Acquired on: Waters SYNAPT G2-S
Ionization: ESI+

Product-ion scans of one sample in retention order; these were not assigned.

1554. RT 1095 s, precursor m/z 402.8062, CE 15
```text
180.9016 / 71
194.8822 / 49
206.9056 / 56
213.8994 / 49
218.8193 / 42
220.8310 / 51
236.8139 / 51
241.8134 / 96
246.8097 / 47
254.8160 / 53
262.9215 / 69
267.8058 / 58
268.9336 / 44
270.8578 / 51
272.8623 / 42
273.8314 / 58
276.8074 / 49
276.9397 / 42
280.8150 / 47
287.9834 / 44
288.7669 / 53
289.8543 / 44
294.8090 / 47
299.8099 / 76
300.8078 / 56
303.8013 / 44
310.8083 / 53
315.1518 / 78
320.7582 / 47
324.0263 / 58
326.7903 / 51
326.8014 / 69
339.7776 / 62
339.8013 / 51
375.8256 / 100
382.8131 / 62
```

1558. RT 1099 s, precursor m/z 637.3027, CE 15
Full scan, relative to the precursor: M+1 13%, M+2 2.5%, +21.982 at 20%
```text
203.0239 / 47
230.0414 / 43
295.1145 / 72
295.8014 / 47
312.0527 / 49
348.0779 / 100
361.2285 / 62
367.8907 / 60
389.1027 / 62
394.9749 / 43
395.7735 / 51
402.2646 / 94
422.9048 / 68
424.7386 / 40
432.8735 / 43
446.7542 / 38
466.2390 / 89
470.6905 / 70
474.8807 / 51
480.6659 / 51
484.8156 / 43
501.7599 / 40
506.6904 / 38
525.0275 / 79
525.2231 / 51
528.6609 / 53
530.7734 / 38
531.6649 / 66
533.7128 / 38
533.8895 / 49
538.5811 / 49
545.7053 / 45
558.6728 / 40
559.6626 / 74
599.6928 / 62
621.6477 / 49
```

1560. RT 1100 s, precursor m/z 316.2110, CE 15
```text
108.0097 / 37
110.1094 / 25
111.8916 / 28
136.0589 / 41
142.8893 / 27
144.0922 / 31
149.0240 / 100
167.0693 / 25
171.8598 / 50
173.0814 / 27
181.1060 / 32
184.0175 / 46
189.8306 / 27
190.1503 / 64
196.8959 / 25
198.8428 / 37
198.9419 / 34
200.8200 / 34
204.8926 / 56
206.9265 / 51
207.8770 / 41
208.9096 / 41
209.0998 / 41
209.8723 / 25
211.8559 / 25
213.2707 / 27
215.8489 / 68
216.8275 / 46
218.9015 / 49
221.0899 / 54
235.9064 / 29
236.8397 / 25
254.8683 / 29
256.3076 / 39
256.8682 / 36
305.2808 / 41
```

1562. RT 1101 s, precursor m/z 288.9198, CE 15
```text
100.9140 / 12
118.9204 / 25
118.9250 / 9
154.9301 / 17
161.0776 / 15
171.1751 / 100
171.8615 / 17
173.0786 / 13
181.8493 / 16
194.8725 / 13
204.8312 / 32
206.8904 / 15
206.9056 / 13
211.8710 / 31
212.8711 / 29
228.8713 / 17
228.9204 / 25
229.8749 / 23
233.8217 / 16
243.9027 / 20
249.9792 / 32
250.9615 / 20
253.8951 / 24
260.2626 / 23
274.9087 / 12
```

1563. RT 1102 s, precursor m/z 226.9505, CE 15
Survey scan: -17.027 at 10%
```text
134.8933 / 100
150.9190 / 71
167.9210 / 67
172.9209 / 85
196.8482 / 100
```

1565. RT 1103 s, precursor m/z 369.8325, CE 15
```text
126.9548 / 70
139.8848 / 24
144.0245 / 24
148.9102 / 24
196.8244 / 26
207.8144 / 24
209.8721 / 71
217.8480 / 76
234.8371 / 32
237.2057 / 44
238.0610 / 32
240.8518 / 28
242.8130 / 26
244.7937 / 44
247.9809 / 42
256.9065 / 32
258.8298 / 42
259.9344 / 24
263.8184 / 29
264.8059 / 42
266.8338 / 100
277.8657 / 65
278.8377 / 63
279.0771 / 24
281.0449 / 34
282.8871 / 91
286.8526 / 27
295.2902 / 34
309.8011 / 54
310.8048 / 47
319.9580 / 65
329.7927 / 31
331.0000 / 55
333.8409 / 32
335.8558 / 36
366.7648 / 37
```

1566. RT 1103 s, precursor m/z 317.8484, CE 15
```text
116.9528 / 34
119.9246 / 30
129.0517 / 47
134.8959 / 32
145.0677 / 32
186.9321 / 60
191.8221 / 40
195.8688 / 72
201.8683 / 40
202.1024 / 51
209.8358 / 55
218.8662 / 38
231.8376 / 100
238.8345 / 42
239.8252 / 57
258.8535 / 34
264.8703 / 57
276.8288 / 34
300.8785 / 62
```

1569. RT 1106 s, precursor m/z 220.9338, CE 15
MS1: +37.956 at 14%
```text
120.3596 / 100
132.9023 / 94
```

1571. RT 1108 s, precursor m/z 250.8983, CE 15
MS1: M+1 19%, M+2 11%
```text
127.0564 / 57
133.9114 / 57
136.0610 / 43
174.9771 / 41
184.9290 / 36
191.8997 / 100
200.9204 / 34
```

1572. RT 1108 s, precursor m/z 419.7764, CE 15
```text
136.0590 / 51
156.8908 / 39
177.9617 / 74
178.9096 / 67
189.8323 / 35
195.8855 / 46
202.8932 / 33
240.7945 / 54
240.8726 / 46
242.8740 / 38
244.8674 / 33
267.8037 / 38
272.8500 / 39
280.8334 / 32
286.7799 / 33
286.8866 / 100
287.8344 / 32
289.7993 / 48
292.8283 / 35
293.8274 / 49
297.7820 / 32
298.8124 / 39
306.8362 / 45
306.8609 / 45
312.8189 / 72
312.8546 / 41
332.9155 / 49
338.7960 / 84
350.8562 / 51
352.7543 / 59
358.8016 / 46
364.7923 / 39
372.7410 / 42
380.7671 / 35
384.7906 / 35
410.7885 / 46
```

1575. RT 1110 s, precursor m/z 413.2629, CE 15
```text
139.0869 / 42
140.9613 / 29
141.9615 / 46
163.1922 / 37
202.8313 / 39
204.8333 / 52
245.7659 / 30
263.8132 / 35
264.7922 / 41
265.7709 / 34
265.8057 / 100
265.8133 / 57
274.8689 / 43
281.8109 / 33
283.3286 / 28
291.8007 / 27
296.7834 / 32
297.8235 / 29
305.7624 / 27
306.7818 / 38
307.8257 / 31
309.7988 / 73
321.7962 / 28
322.8007 / 30
326.8008 / 45
327.7985 / 36
327.8109 / 28
329.9220 / 28
333.7815 / 63
336.2720 / 63
337.8514 / 47
346.8559 / 31
369.8140 / 32
369.8277 / 29
407.1864 / 28
413.2681 / 28
```

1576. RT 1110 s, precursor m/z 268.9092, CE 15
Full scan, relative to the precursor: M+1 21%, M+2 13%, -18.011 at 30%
```text
122.9388 / 65
129.9127 / 47
136.0619 / 44
144.9251 / 33
156.9151 / 33
171.8656 / 35
174.8762 / 35
182.1103 / 46
187.8545 / 53
189.8747 / 35
190.8522 / 100
198.9318 / 33
210.8765 / 58
213.8849 / 37
228.8787 / 42
```

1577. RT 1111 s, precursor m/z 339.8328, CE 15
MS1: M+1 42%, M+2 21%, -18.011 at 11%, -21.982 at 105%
```text
122.9402 / 100
149.0214 / 42
150.9042 / 38
157.8980 / 48
162.9230 / 35
170.1100 / 40
171.8586 / 83
187.8292 / 56
187.8531 / 46
188.8398 / 48
188.8554 / 40
190.1968 / 44
190.8394 / 67
194.9066 / 71
195.8872 / 38
205.8473 / 54
206.8238 / 67
206.8969 / 60
207.8463 / 73
210.8893 / 38
213.8285 / 40
226.8267 / 94
231.8411 / 50
232.8367 / 48
238.8718 / 38
239.8998 / 38
242.9256 / 67
249.8306 / 42
254.9864 / 50
270.1284 / 58
276.8036 / 38
322.7954 / 40
324.9833 / 40
326.9565 / 40
326.9660 / 44
337.1841 / 40
```

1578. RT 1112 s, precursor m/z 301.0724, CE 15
```text
105.9615 / 64
134.9398 / 100
138.9158 / 30
144.8673 / 88
172.8609 / 40
173.8625 / 70
185.0229 / 52
192.8585 / 30
196.8739 / 74
200.8817 / 32
201.1644 / 44
201.8695 / 90
209.8720 / 32
210.8799 / 68
212.8745 / 62
213.8786 / 36
215.8645 / 80
222.8745 / 46
227.8845 / 48
230.8311 / 64
240.8879 / 88
254.8528 / 44
269.1324 / 36
285.1549 / 42
```

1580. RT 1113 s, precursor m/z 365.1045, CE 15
```text
113.8723 / 27
136.9053 / 24
151.9247 / 42
162.9425 / 23
169.8654 / 32
170.1754 / 71
181.0237 / 33
181.1008 / 24
187.8936 / 57
190.8759 / 35
196.8207 / 23
204.8392 / 35
206.8276 / 68
209.8738 / 41
216.1154 / 24
217.8668 / 24
234.8727 / 48
247.8369 / 32
258.8158 / 38
258.8264 / 53
259.7919 / 23
268.8334 / 66
269.9488 / 38
274.7928 / 47
277.8044 / 39
280.8795 / 59
282.3190 / 56
289.8421 / 78
290.8384 / 33
309.8412 / 24
312.0468 / 44
312.0822 / 33
314.1383 / 35
349.8378 / 36
359.1704 / 69
365.1060 / 100
```

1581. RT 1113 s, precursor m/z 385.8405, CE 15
```text
149.0639 / 40
153.0367 / 72
156.8920 / 67
159.0799 / 68
160.9336 / 36
178.9044 / 47
188.8572 / 38
231.7713 / 44
253.8239 / 53
255.1434 / 38
256.8469 / 61
257.8536 / 56
257.8599 / 38
264.0947 / 40
264.7982 / 41
264.8293 / 42
266.1737 / 49
267.8028 / 100
267.8126 / 41
268.8180 / 59
279.8426 / 61
280.3135 / 57
282.7844 / 44
284.8648 / 49
295.8128 / 45
298.8015 / 59
298.8082 / 64
299.3152 / 68
303.8123 / 40
305.7854 / 89
310.8007 / 42
312.7902 / 40
323.8305 / 72
327.7957 / 70
330.8013 / 40
340.8661 / 55
```

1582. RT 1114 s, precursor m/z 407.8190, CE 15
```text
157.8747 / 40
157.8953 / 28
202.8193 / 35
203.8430 / 30
210.0143 / 37
214.8833 / 25
233.8006 / 36
240.8587 / 45
240.8858 / 24
245.9773 / 48
246.8099 / 31
250.8370 / 26
259.2837 / 36
266.0204 / 27
274.7930 / 27
274.8001 / 52
278.8253 / 39
280.8188 / 33
282.8023 / 29
282.8097 / 29
294.7956 / 40
298.7999 / 28
299.8713 / 27
300.8103 / 27
302.0321 / 44
307.7630 / 24
318.7887 / 25
321.7535 / 25
321.7610 / 28
326.7999 / 100
334.3926 / 38
344.8238 / 30
345.7789 / 47
346.8099 / 31
351.7944 / 38
389.7713 / 25
```

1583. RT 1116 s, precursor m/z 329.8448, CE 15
```text
124.0389 / 30
124.1159 / 77
129.8982 / 58
150.9109 / 57
154.0658 / 29
156.0777 / 50
169.0879 / 37
172.8683 / 31
179.8583 / 32
181.0480 / 37
188.1705 / 40
190.8730 / 29
193.0177 / 49
197.0359 / 52
199.8283 / 77
217.8423 / 100
224.9798 / 34
225.1085 / 31
227.7493 / 51
227.7823 / 34
229.8717 / 28
232.8336 / 35
233.8218 / 40
233.8318 / 60
237.8377 / 52
240.8786 / 57
249.8343 / 75
251.8696 / 29
253.0503 / 43
264.8075 / 28
269.8301 / 40
270.8400 / 28
270.8492 / 66
271.8480 / 28
289.8451 / 70
293.8387 / 42
```

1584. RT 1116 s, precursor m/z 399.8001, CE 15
```text
107.0193 / 39
115.0526 / 100
140.9130 / 31
148.0172 / 31
152.8947 / 27
153.0199 / 28
158.9259 / 28
184.8492 / 34
190.8784 / 54
193.8643 / 28
211.1127 / 28
211.8554 / 38
213.8514 / 28
225.8929 / 28
229.8617 / 38
234.8623 / 32
238.9406 / 32
267.8450 / 34
268.8261 / 30
269.8387 / 27
274.8406 / 47
275.7995 / 26
278.7560 / 80
294.7996 / 27
297.7936 / 31
301.8200 / 31
311.8333 / 39
312.0533 / 26
319.3585 / 31
326.8026 / 26
335.8009 / 41
335.8368 / 26
336.7747 / 49
336.8553 / 32
341.1617 / 30
354.8031 / 42
```

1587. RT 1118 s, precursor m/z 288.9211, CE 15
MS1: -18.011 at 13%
```text
116.1384 / 25
116.9330 / 20
133.8993 / 31
138.9162 / 33
144.8678 / 63
148.9769 / 40
157.8706 / 19
170.8693 / 27
171.1130 / 39
172.8640 / 20
175.8824 / 20
184.8829 / 19
186.8389 / 28
191.8769 / 25
200.8434 / 100
203.8591 / 28
204.8301 / 21
206.8988 / 28
211.8674 / 25
212.8626 / 37
212.8801 / 29
214.0392 / 25
216.8007 / 20
233.8385 / 43
242.8692 / 19
248.8027 / 72
270.7941 / 21
```

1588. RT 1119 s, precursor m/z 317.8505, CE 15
```text
142.8882 / 59
163.0754 / 65
169.8756 / 46
170.8609 / 65
172.8607 / 92
173.2000 / 95
174.1274 / 46
179.9343 / 41
189.8323 / 43
205.1370 / 59
211.8551 / 41
212.8425 / 59
215.8279 / 62
216.1074 / 100
225.8982 / 46
232.7569 / 65
233.8543 / 51
239.8929 / 65
250.2144 / 41
253.8298 / 59
262.8219 / 57
266.8605 / 38
270.8311 / 65
276.3443 / 78
301.1025 / 65
302.8410 / 51
```

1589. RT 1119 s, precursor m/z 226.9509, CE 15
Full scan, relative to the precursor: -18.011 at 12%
```text
128.8929 / 100
168.9259 / 68
```

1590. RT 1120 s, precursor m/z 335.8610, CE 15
```text
108.9607 / 25
112.9001 / 26
136.0599 / 45
170.8799 / 49
171.1066 / 26
174.8893 / 38
176.0652 / 70
184.1573 / 41
186.8285 / 96
186.8827 / 30
187.8291 / 100
188.8346 / 50
201.8671 / 39
204.8341 / 64
205.8336 / 25
205.8480 / 47
206.8967 / 34
206.9053 / 63
208.8346 / 24
216.8886 / 29
234.8623 / 24
237.8684 / 55
242.2275 / 45
248.8512 / 25
249.8170 / 32
252.0639 / 32
255.8491 / 33
255.8577 / 46
261.8628 / 32
277.9121 / 39
295.8316 / 28
296.7751 / 36
300.8523 / 37
307.8602 / 32
317.8514 / 49
318.7807 / 42
```

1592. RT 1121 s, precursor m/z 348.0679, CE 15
```text
136.0607 / 75
138.0572 / 8
147.1145 / 7
156.8881 / 14
157.8978 / 11
158.9268 / 5
188.1086 / 18
189.8685 / 5
203.8298 / 5
204.8338 / 100
206.8298 / 11
216.8439 / 6
221.8431 / 6
222.8361 / 11
233.8374 / 11
240.8705 / 6
247.8213 / 10
248.8250 / 19
249.8342 / 11
261.8134 / 6
266.1915 / 6
266.8370 / 16
271.8156 / 8
272.8381 / 11
272.8507 / 7
283.8448 / 10
284.7885 / 14
284.8464 / 22
286.7847 / 6
295.8260 / 12
307.8755 / 5
311.1826 / 5
313.8288 / 6
329.8124 / 6
329.8402 / 8
333.7920 / 5
```

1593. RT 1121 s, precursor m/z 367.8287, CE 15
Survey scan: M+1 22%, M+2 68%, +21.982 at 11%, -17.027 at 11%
```text
125.9006 / 42
136.0634 / 52
172.0828 / 44
189.8413 / 40
190.8726 / 56
195.8994 / 44
201.8844 / 38
207.8931 / 100
209.8686 / 66
209.8752 / 39
213.9312 / 56
214.8818 / 46
220.2588 / 72
220.8658 / 48
224.1012 / 46
230.8569 / 48
231.8376 / 66
244.7956 / 46
248.8231 / 42
248.8430 / 50
256.8065 / 48
260.8409 / 66
264.7923 / 60
265.2438 / 78
267.8594 / 46
272.7757 / 40
276.7949 / 66
278.8358 / 74
292.8734 / 38
301.1288 / 42
304.8305 / 56
309.8463 / 90
309.9494 / 48
311.7878 / 52
311.8110 / 66
333.8493 / 52
```

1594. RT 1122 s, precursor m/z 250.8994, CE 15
```text
133.9073 / 82
140.9171 / 81
182.0159 / 77
208.9560 / 100
221.9584 / 95
```

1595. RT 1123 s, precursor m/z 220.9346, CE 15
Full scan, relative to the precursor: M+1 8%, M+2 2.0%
```text
140.9613 / 100
```

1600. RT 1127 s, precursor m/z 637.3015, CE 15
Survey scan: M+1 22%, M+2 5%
```text
151.0867 / 51
162.9397 / 93
221.9538 / 56
296.8174 / 70
296.8397 / 65
299.9171 / 44
318.8236 / 49
341.8511 / 56
351.1634 / 56
383.7111 / 81
384.7824 / 56
421.7919 / 49
424.8692 / 37
440.6585 / 37
444.7168 / 37
456.7317 / 40
460.7987 / 70
488.7165 / 67
506.6625 / 44
506.7320 / 51
508.1548 / 51
508.6969 / 47
512.7264 / 58
517.7282 / 60
526.6759 / 93
533.6707 / 49
541.6711 / 60
557.6558 / 60
572.6919 / 100
581.6039 / 77
599.8745 / 63
604.6675 / 60
613.4453 / 58
613.7255 / 63
620.5895 / 47
620.6766 / 51
```

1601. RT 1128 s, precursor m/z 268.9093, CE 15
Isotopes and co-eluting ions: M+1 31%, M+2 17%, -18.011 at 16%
```text
102.9254 / 44
118.9390 / 40
122.9313 / 39
136.9321 / 100
171.8615 / 42
192.8735 / 38
206.9218 / 44
209.8683 / 42
209.8748 / 53
210.8770 / 40
212.8746 / 46
213.8929 / 58
223.0897 / 41
230.8800 / 77
231.8520 / 67
```

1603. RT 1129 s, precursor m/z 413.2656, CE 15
```text
164.9283 / 50
181.8953 / 65
184.1450 / 40
211.8540 / 45
229.8658 / 60
249.7985 / 58
251.7980 / 53
265.2722 / 83
265.8075 / 68
267.8072 / 62
279.8383 / 82
281.0155 / 50
281.8137 / 39
281.8216 / 42
292.8011 / 40
299.1865 / 70
299.8200 / 40
302.8197 / 60
302.8419 / 40
306.8445 / 45
311.8289 / 40
322.7713 / 57
323.8031 / 38
328.7973 / 38
335.7560 / 42
344.0409 / 78
346.8193 / 83
351.8228 / 100
355.7587 / 47
355.8094 / 48
357.7344 / 57
360.7498 / 42
366.7524 / 57
368.8186 / 43
374.8072 / 48
413.2683 / 89
```

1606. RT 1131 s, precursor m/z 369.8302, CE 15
```text
120.9512 / 36
150.0047 / 44
171.8593 / 44
193.8311 / 100
208.9070 / 36
226.1351 / 87
227.7888 / 33
228.8422 / 76
238.8874 / 33
245.8464 / 33
246.2921 / 67
247.8414 / 73
248.8265 / 42
249.7271 / 51
249.8341 / 60
253.8574 / 40
263.7971 / 49
263.8893 / 51
265.8490 / 47
269.8000 / 38
270.8004 / 71
271.2297 / 40
278.8317 / 73
284.7944 / 71
289.8522 / 49
291.8252 / 38
293.8259 / 69
294.8286 / 51
307.7828 / 42
309.7409 / 62
310.1536 / 64
311.8127 / 71
311.8410 / 44
312.7910 / 36
330.8935 / 78
348.9177 / 58
```

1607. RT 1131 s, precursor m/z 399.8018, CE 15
```text
173.1510 / 45
220.8331 / 43
226.9670 / 47
229.8279 / 49
234.8488 / 65
247.7896 / 76
249.7962 / 53
249.8410 / 43
252.8478 / 57
252.9651 / 69
262.0535 / 51
262.9387 / 49
263.8006 / 84
264.0940 / 69
268.8738 / 49
277.8370 / 65
278.8253 / 73
280.9169 / 45
300.7905 / 55
312.7513 / 55
318.7689 / 47
320.7621 / 92
323.8579 / 57
325.1611 / 100
327.7871 / 61
327.7970 / 55
335.7407 / 57
341.8227 / 63
349.8213 / 51
352.8650 / 47
354.8039 / 90
357.7840 / 57
362.8619 / 49
363.8243 / 57
380.7960 / 63
385.8166 / 69
```

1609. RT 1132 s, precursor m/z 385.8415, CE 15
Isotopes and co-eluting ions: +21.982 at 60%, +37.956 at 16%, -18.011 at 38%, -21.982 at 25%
```text
136.9270 / 56
140.0675 / 52
156.9437 / 31
173.1064 / 38
176.9134 / 31
204.8358 / 31
212.8542 / 52
212.8874 / 38
238.8683 / 36
249.8390 / 31
252.8313 / 46
254.8426 / 56
255.8566 / 71
256.8493 / 34
257.8489 / 31
263.8076 / 30
264.7983 / 41
267.7957 / 31
272.8535 / 42
272.8610 / 72
273.8492 / 100
276.8797 / 52
277.8296 / 34
282.8032 / 31
283.1150 / 54
286.0754 / 38
286.7855 / 84
296.8473 / 39
302.7971 / 36
321.8354 / 49
325.8457 / 33
327.7982 / 64
327.8069 / 43
327.8402 / 56
340.7490 / 56
352.8117 / 31
```

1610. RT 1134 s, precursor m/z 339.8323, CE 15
```text
131.0131 / 25
143.0703 / 66
155.0712 / 100
160.0612 / 30
162.9090 / 42
170.0619 / 30
172.9040 / 36
174.8588 / 53
175.0815 / 29
181.0859 / 32
189.8458 / 34
189.8535 / 47
191.8385 / 41
200.8771 / 27
204.8288 / 68
208.8466 / 36
210.8059 / 41
217.0859 / 39
223.8948 / 54
231.1708 / 83
246.8207 / 66
251.8489 / 34
254.8379 / 37
258.8457 / 31
258.9262 / 32
260.8339 / 32
270.7717 / 34
274.8220 / 27
277.7881 / 34
278.8105 / 32
281.1111 / 36
282.8503 / 44
284.7872 / 31
298.2704 / 44
299.1965 / 49
329.7212 / 27
```

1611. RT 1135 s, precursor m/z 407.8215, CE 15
```text
100.9117 / 48
129.1440 / 80
161.0471 / 46
172.8666 / 54
187.8327 / 52
256.8427 / 78
257.7643 / 41
262.8045 / 76
264.1345 / 100
265.8028 / 61
267.7914 / 41
268.2708 / 67
269.8878 / 54
274.9306 / 54
277.0664 / 76
278.8204 / 41
279.8701 / 48
280.8692 / 44
289.7491 / 43
292.8283 / 52
298.8026 / 78
300.8258 / 74
303.7596 / 50
317.8107 / 59
317.8371 / 54
319.7921 / 57
321.8348 / 65
325.8230 / 50
328.8138 / 54
331.7482 / 46
339.8258 / 61
344.8120 / 63
354.7926 / 74
360.7962 / 56
364.8310 / 61
399.0873 / 93
```

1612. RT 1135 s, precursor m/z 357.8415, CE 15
```text
139.8658 / 41
156.9096 / 32
194.9121 / 45
204.8988 / 41
204.9115 / 34
206.9021 / 96
207.8283 / 57
217.9474 / 32
221.0965 / 32
224.9085 / 55
234.8657 / 36
235.8775 / 39
236.8330 / 34
239.7995 / 34
246.8928 / 32
248.8231 / 59
248.8702 / 36
249.8386 / 100
251.8280 / 79
256.8429 / 86
265.8244 / 43
269.8450 / 57
271.8517 / 39
272.7974 / 48
273.8523 / 34
274.8883 / 52
277.8268 / 45
277.8345 / 72
279.8619 / 34
281.8786 / 46
288.8255 / 59
297.8083 / 43
304.7886 / 43
308.8063 / 48
321.8234 / 61
329.9748 / 52
```

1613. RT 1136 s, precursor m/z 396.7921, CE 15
```text
116.9338 / 55
136.0607 / 69
144.9278 / 45
162.0138 / 55
184.8875 / 43
186.9824 / 61
193.8949 / 96
205.8047 / 55
209.7703 / 57
216.2135 / 55
222.9429 / 43
232.8970 / 53
238.8050 / 100
243.7879 / 43
249.8296 / 41
251.0689 / 47
251.9320 / 63
262.8112 / 51
266.8617 / 69
268.2711 / 43
269.9138 / 84
272.0656 / 51
278.8008 / 86
279.8079 / 43
289.8110 / 41
295.7949 / 71
300.8021 / 43
317.7996 / 61
326.8133 / 41
333.7732 / 51
336.7721 / 57
339.8336 / 51
351.8217 / 82
361.8175 / 55
362.7834 / 45
363.8118 / 45
```

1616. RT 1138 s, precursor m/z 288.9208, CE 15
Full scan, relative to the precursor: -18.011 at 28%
```text
115.0953 / 48
132.9059 / 36
140.9173 / 36
146.9233 / 37
156.8928 / 27
168.0585 / 39
172.8597 / 27
194.8680 / 48
194.8716 / 23
194.9456 / 27
199.9091 / 24
200.8419 / 52
203.8273 / 34
205.8701 / 26
210.8704 / 60
211.8554 / 62
211.8648 / 42
211.8999 / 48
212.9766 / 65
213.8527 / 24
213.8840 / 44
221.8871 / 32
224.8331 / 32
230.8780 / 24
232.8214 / 22
232.8322 / 100
232.8425 / 34
233.8332 / 27
235.9655 / 24
244.8607 / 50
253.8228 / 31
255.8079 / 40
255.8685 / 24
256.9084 / 23
```

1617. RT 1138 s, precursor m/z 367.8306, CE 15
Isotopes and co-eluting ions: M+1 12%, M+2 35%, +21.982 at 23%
```text
126.9153 / 43
146.8996 / 35
146.9440 / 39
158.8663 / 44
161.8737 / 31
188.8639 / 54
189.8093 / 31
204.8334 / 44
230.8436 / 44
232.8359 / 65
234.8468 / 33
239.1184 / 39
245.0616 / 35
246.9390 / 78
254.8056 / 54
260.8098 / 44
264.8014 / 54
267.8415 / 35
271.2760 / 65
271.8505 / 39
275.8717 / 33
278.3439 / 44
279.8012 / 50
281.8724 / 39
285.7989 / 37
288.7937 / 33
289.7918 / 33
290.8424 / 54
291.8276 / 37
293.7977 / 41
303.0354 / 50
322.8393 / 37
324.8716 / 33
328.8208 / 61
330.9937 / 59
333.8579 / 100
```

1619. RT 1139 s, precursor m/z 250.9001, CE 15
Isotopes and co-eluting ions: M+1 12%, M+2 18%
```text
120.0384 / 47
130.9305 / 63
151.8618 / 42
152.8620 / 47
173.0764 / 81
174.9041 / 47
199.0424 / 53
207.8334 / 100
```
